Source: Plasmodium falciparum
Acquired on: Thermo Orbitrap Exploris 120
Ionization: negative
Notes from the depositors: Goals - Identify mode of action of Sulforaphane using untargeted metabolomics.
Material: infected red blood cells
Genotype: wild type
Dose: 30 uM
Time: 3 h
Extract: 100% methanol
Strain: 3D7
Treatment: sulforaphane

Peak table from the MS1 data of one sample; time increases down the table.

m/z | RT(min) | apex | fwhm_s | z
859.655 | 6.07 | 1.5e5 | 13 | -
205.867 | 6.07 | 1.4e5 | 15 | -
759.501 | 6.07 | 1.3e5 | 13 | -
836.596 | 6.07 | 1.1e5 | 16 | -
802.581 | 6.07 | 7.8e4 | 22 | -
807.502 | 6.07 | 7.0e4 | 46 | -
791.592 | 6.09 | 7.1e5 | 11 | 1
847.591 | 6.09 | 6.4e5 | 21 | -
87.617 | 6.09 | 2.7e5 | 7 | -
616.471 | 6.09 | 2.6e5 | 11 | 1
751.548 | 6.09 | 2.3e5 | 15 | -
859.535 | 6.09 | 2.2e5 | 55 | 1
97.076 | 6.09 | 1.8e5 | 12 | -
82.729 | 6.09 | 1.8e5 | 5 | -
776.561 | 6.09 | 1.6e5 | 5 | -
690.508 | 6.09 | 1.5e5 | 16 | -
802.560 | 6.09 | 1.4e5 | 15 | -
647.466 | 6.09 | 1.2e5 | 16 | -
87.393 | 6.09 | 1.2e5 | 26 | -
95.953 | 6.09 | 1.1e5 | 63 | -
275.093 | 6.09 | 9.5e4 | 20 | -
87.729 | 6.09 | 9.4e4 | 24 | -
82.505 | 6.09 | 8.5e4 | 16 | -
94.402 | 6.09 | 7.8e4 | 15 | -
625.418 | 6.09 | 7.4e4 | 35 | -
834.530 | 6.10 | 6.0e5 | 51 | -
871.655 | 6.10 | 5.7e5 | 13 | 1
239.140 | 6.10 | 5.4e5 | 59 | -
279.180 | 6.10 | 4.4e5 | 88 | -
265.148 | 6.10 | 4.2e5 | 58 | -
838.561 | 6.10 | 4.0e5 | 38 | -
91.176 | 6.10 | 4.0e5 | 7 | -
806.556 | 6.10 | 3.4e5 | 15 | 1
588.307 | 6.10 | 2.4e5 | 10 | -
726.581 | 6.10 | 2.2e5 | 12 | -
84.841 | 6.10 | 2.0e5 | 9 | -
849.552 | 6.10 | 1.8e5 | 37 | 1
94.290 | 6.10 | 1.8e5 | 16 | -
213.161 | 6.10 | 1.7e5 | 20 | -
91.287 | 6.10 | 1.7e5 | 15 | -
